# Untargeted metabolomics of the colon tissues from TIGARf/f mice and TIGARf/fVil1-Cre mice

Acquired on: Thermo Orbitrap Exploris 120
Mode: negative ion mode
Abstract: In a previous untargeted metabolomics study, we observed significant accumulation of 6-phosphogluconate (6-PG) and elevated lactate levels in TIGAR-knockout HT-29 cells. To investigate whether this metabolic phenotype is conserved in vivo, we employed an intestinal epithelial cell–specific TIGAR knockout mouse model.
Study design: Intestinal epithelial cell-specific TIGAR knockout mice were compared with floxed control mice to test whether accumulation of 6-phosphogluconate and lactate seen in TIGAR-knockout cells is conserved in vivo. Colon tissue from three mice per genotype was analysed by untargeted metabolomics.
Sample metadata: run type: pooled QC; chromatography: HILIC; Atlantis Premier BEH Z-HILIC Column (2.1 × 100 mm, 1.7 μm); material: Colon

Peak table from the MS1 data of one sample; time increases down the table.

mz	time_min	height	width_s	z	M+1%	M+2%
218.0670	5.25	3.5e6	2	-	-	-
298.0238	5.25	2.9e6	9	-	-	-
204.0514	5.25	9.0e5	3	-	-	-
83.0138	5.25	8.0e5	5	-	-	-
337.0632	5.25	7.5e5	3	-	-	-
398.0425	5.25	4.9e5	2	-	-	-
305.0822	5.25	4.9e5	2	-	-	-
853.1184	5.25	4.5e5	3	-	-	-
353.0363	5.25	4.4e5	2	-	-	-
305.0448	5.25	4.3e5	10	-	-	-
580.1219	5.25	2.6e6	4	1	21	-
75.0088	5.25	2.4e6	2	-	-	-
245.9712	5.25	6.6e5	3	-	-	-
418.0013	5.25	5.9e5	3	-	-	-
712.2893	5.25	4.5e5	3	-	-	-
165.9602	5.25	4.4e5	2	-	-	-
592.1220	5.26	2.4e6	2	-	-	-
958.1281	5.26	8.8e5	2	-	-	-
74.0247	5.26	8.0e5	2	-	-	-
244.0139	5.26	4.0e5	3	-	-	-
273.0282	5.26	2.5e6	2	-	-	-
541.1173	5.26	1.2e6	3	1	21	-
936.1469	5.26	1.6e6	3	1	40	-
273.0258	5.26	1.2e6	3	-	-	-
548.0868	5.26	1.1e6	2	1	33	-
578.1240	5.26	7.5e5	2	-	-	-
335.0749	5.26	6.7e5	3	-	-	-
273.0537	5.26	6.3e5	3	-	-	-
71.0139	5.27	3.8e6	4	-	-	-
817.1212	5.27	8.6e5	3	1	36	-
287.0498	5.27	1.6e6	2	-	-	-
321.9852	5.27	8.8e5	2	-	-	-
280.0496	5.27	5.9e5	3	-	-	-
194.9969	5.27	5.6e5	2	-	-	-
684.0837	5.27	4.5e5	2	-	-	-
795.1394	5.28	2.6e6	3	1	28	10
678.8204	5.28	6.6e5	7	-	-	-
343.0188	5.28	4.6e5	3	-	-	-
316.0144	5.28	4.0e5	6	-	-	-
673.0914	5.28	8.3e5	3	-	-	-
